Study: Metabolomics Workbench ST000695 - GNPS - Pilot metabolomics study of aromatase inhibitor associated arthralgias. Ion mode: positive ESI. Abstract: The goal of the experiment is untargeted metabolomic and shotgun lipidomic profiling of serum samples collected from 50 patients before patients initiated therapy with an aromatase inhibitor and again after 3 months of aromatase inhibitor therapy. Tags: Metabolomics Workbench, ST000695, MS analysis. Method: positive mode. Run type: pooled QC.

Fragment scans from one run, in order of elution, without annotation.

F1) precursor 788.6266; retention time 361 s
Ion m/z,Height [%]
125.0021,1
184.0737,23
502.3319,1
599.5006,1
603.5322,1
647.5040,10
728.5139,1
730.5325,7
756.5504,1
770.6217,1
771.5841,1
776.5663,1
777.5643,1
777.6010,1
780.5452,2
782.5632,4
783.5778,1
788.6234,100

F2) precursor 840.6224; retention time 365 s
Ion m/z,Height [%]
184.0740,12
782.5682,100
840.6177,21

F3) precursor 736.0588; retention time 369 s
Ion m/z,Height [%]
86.1006,4
125.0028,10
126.0017,3
184.0731,100
185.0764,47
186.0792,25
706.0200,4
732.5423,14
732.5674,14
736.0575,83

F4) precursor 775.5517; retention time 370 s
Ion m/z,Height [%]
184.0726,19
185.0756,3
185.1431,1
445.2187,2
478.3384,5
523.4634,1
550.3292,1
551.3146,3
658.4622,6
716.4703,3
717.5599,12
717.5970,32
775.5532,100

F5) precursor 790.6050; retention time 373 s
Ion m/z,Height [%]
184.0730,23
369.3495,4
732.5508,100
756.5528,5
757.5573,3

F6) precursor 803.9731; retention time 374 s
Ion m/z,Height [%]
184.0730,57
185.0770,5
745.4854,3
782.5676,96
783.5695,100
784.5742,22

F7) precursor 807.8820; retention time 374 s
Ion m/z,Height [%]
86.0977,3
124.9997,8
184.0725,100
185.0754,37
497.3393,2
804.9791,14

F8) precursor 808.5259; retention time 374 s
Ion m/z,Height [%]
86.0977,2
124.9996,4
184.0725,100
185.0759,38
186.0772,14
805.9698,10

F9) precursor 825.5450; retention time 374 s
Ion m/z,Height [%]
184.0735,13
367.1940,1
478.3156,4
478.3362,8
550.3307,12
623.5101,6
697.4120,7
697.9255,1
767.5590,5
767.5871,3
785.4149,1
785.4500,4
806.5594,7
806.5811,16
807.5616,7
807.6103,1
808.5750,6
809.5426,1
809.6008,4
810.5898,1
825.5451,100

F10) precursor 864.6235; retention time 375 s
Ion m/z,Height [%]
184.0733,10
806.5660,100
864.6202,13

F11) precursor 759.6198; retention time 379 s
Ion m/z,Height [%]
86.0980,4
125.0001,10
184.0728,100
184.8493,3
184.9621,7
185.0755,37
496.3370,3
497.3413,4
576.5051,2
757.1335,19

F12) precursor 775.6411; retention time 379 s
Ion m/z,Height [%]
125.0018,2
184.0724,30
185.0768,5
717.5799,5
758.5640,100
759.5623,23
759.6013,2

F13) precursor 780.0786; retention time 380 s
Ion m/z,Height [%]
184.0734,56
185.0761,7
597.4816,3
721.4771,3
758.5663,68
759.5701,100
760.5723,48

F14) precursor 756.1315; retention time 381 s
Ion m/z,Height [%]
184.0728,100
185.0754,5

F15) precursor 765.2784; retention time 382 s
Ion m/z,Height [%]
579.5338,21
580.5364,18
623.5009,13
624.5042,100
748.5411,2

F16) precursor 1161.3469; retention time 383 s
Ion m/z,Height [%]
184.0728,12
758.5662,91
759.5701,14
760.5728,3
780.5527,10
781.5482,10
782.5648,100
783.5681,12
804.5456,4
805.5526,4
806.5668,20
1161.3405,9

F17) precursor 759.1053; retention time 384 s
Ion m/z,Height [%]
86.0980,4
125.0001,8
184.0729,100
185.0757,16
496.3374,2
756.1301,4
757.1297,4

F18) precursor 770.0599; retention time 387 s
Ion m/z,Height [%]
146.9818,2
184.0730,74
185.0769,5
502.3281,4
575.5053,5
576.4948,3
579.5347,12
580.5359,75
581.5380,21
597.4800,11
598.4797,7
721.4761,18
722.4832,11
740.5153,2
752.5522,5
753.5595,2
758.5680,100
759.5707,84
760.5720,8
761.5715,4
762.5710,3
770.0588,22

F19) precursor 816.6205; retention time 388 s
Ion m/z,Height [%]
184.0735,15
758.5685,100
808.5825,4
816.6135,21

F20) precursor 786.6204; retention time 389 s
Ion m/z,Height [%]
125.0000,3
184.0730,100
185.0764,44
186.0778,18
784.0634,8

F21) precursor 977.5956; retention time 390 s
Ion m/z,Height [%]
184.0724,11
782.5688,17
783.5674,100
977.5999,28

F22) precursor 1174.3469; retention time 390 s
Ion m/z,Height [%]
184.0733,14
746.5710,36
747.4897,3
747.5584,10
758.5670,53
759.5677,17
760.5806,3
780.5543,20
781.5507,7
782.5644,35
783.5735,10
784.5820,100
785.5912,15
786.5922,4
804.5515,2
805.5515,3
806.5638,35
807.5650,5
808.5831,24
809.5859,10
832.5813,2
1174.3501,19

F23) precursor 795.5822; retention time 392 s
Ion m/z,Height [%]
184.0732,19
579.5341,100
623.4999,7
747.4937,9
778.5566,14
782.5654,3
784.5840,63
785.5873,13
786.5869,10
787.5915,9
788.5988,6
790.5708,4
795.5784,47

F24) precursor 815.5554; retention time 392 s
Ion m/z,Height [%]
184.0739,15
185.0750,2
186.0778,1
219.1695,1
478.3269,2
478.3577,1
502.3284,2
503.3073,1
504.3396,4
506.3619,1
524.3212,2
526.3300,4
528.3353,1
528.3447,2
579.5366,2
601.5192,1
674.4004,1
674.4310,2
687.4290,2
756.5113,2
757.5458,1
758.5775,2
761.4547,1
763.4701,3
783.5622,2
784.5817,9
785.5730,2
785.6038,3
786.6075,1
796.5818,1
798.5353,2
806.5371,1
806.5684,5
808.5888,11
811.6086,3
815.5618,100

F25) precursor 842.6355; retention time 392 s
Ion m/z,Height [%]
184.0737,11
784.5838,100
842.6360,15

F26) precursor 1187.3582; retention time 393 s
Ion m/z,Height [%]
184.0727,9
746.5681,4
747.4944,3
747.5697,3
758.5697,13
759.5706,6
772.5825,17
782.5665,12
783.5684,3
784.5817,100
785.5869,19
796.5820,5
797.5865,3
798.5891,3
806.5623,48
807.5779,7
808.5818,26
809.5823,8
1187.3567,15

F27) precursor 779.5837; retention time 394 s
Ion m/z,Height [%]
184.0732,39
185.0752,2
638.5222,11
731.6000,4
732.6017,5
733.6115,3
758.5660,100
759.5667,7

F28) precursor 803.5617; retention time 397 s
Ion m/z,Height [%]
184.0728,14
185.0778,1
469.2764,1
478.3284,3
479.3315,1
500.3120,1
502.3322,3
504.3382,3
506.3638,2
528.3331,2
528.3567,4
601.5198,2
662.4194,2
675.4507,1
690.2806,1
745.5936,2
758.5703,3
758.5987,1
763.4739,2
766.5488,1
782.5269,1
782.5651,5
784.5823,16
785.5630,1
785.5894,2
785.6281,1
786.5375,1
786.5917,2
789.4789,1
792.5813,1
792.6216,1
796.5870,1
797.5175,2
797.5881,3
803.5588,100

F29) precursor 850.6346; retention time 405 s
Ion m/z,Height [%]
184.0726,14
792.5846,100
850.6293,28

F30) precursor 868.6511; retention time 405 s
Ion m/z,Height [%]
184.0729,10
810.5983,100
868.6441,16

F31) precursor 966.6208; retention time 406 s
Ion m/z,Height [%]
184.0729,11
772.5817,100
966.6125,21

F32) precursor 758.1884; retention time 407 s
Ion m/z,Height [%]
184.0732,100
185.0756,6

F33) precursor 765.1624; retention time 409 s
Ion m/z,Height [%]
86.0969,3
184.0724,100
185.0774,45
186.0785,45
187.0816,18
390.2735,4
579.5238,4
579.5511,8
580.5388,23
580.5667,4
624.4993,4
706.4771,6
734.5627,8
744.5775,12
746.5400,2
747.5574,2
750.5346,3
750.5771,3
751.5507,4
760.5737,5
760.6008,6
761.5681,12
761.5915,21
762.5896,18

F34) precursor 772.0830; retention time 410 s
Ion m/z,Height [%]
124.9998,2
184.0732,100
185.0757,7
504.3386,3
577.5162,3
578.5232,3
599.5030,6
600.5091,5
723.4967,7
724.4890,6
760.5801,63
761.5818,50
762.5875,4
763.5836,2
766.5787,3
772.0742,12

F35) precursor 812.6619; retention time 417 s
Ion m/z,Height [%]
124.9996,4
184.0728,100
185.0761,45
186.0775,17
809.9904,9

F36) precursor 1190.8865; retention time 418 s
Ion m/z,Height [%]
184.0729,8
760.5820,5
761.5880,2
786.5960,100
787.5992,12
808.5812,19
809.5856,10
810.5939,54
811.5984,5
1190.8813,11

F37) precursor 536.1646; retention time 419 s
Ion m/z,Height [%]
147.0648,10
149.0452,3
207.0314,2
221.0826,4
223.0638,3
265.0187,3
281.0515,83
297.0848,2
299.0625,10
326.9666,15
341.0190,11
359.0273,2
415.0374,23
503.1081,38
519.1403,26
536.1654,100

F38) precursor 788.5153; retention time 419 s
Ion m/z,Height [%]
86.0980,2
125.0001,4
184.0732,100
185.0766,51
186.0782,22
786.0757,10

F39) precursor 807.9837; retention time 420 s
Ion m/z,Height [%]
184.0737,43
185.0768,4
786.6003,93
787.6034,100
788.6048,22

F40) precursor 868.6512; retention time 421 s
Ion m/z,Height [%]
184.0733,11
810.6002,100
868.6511,17
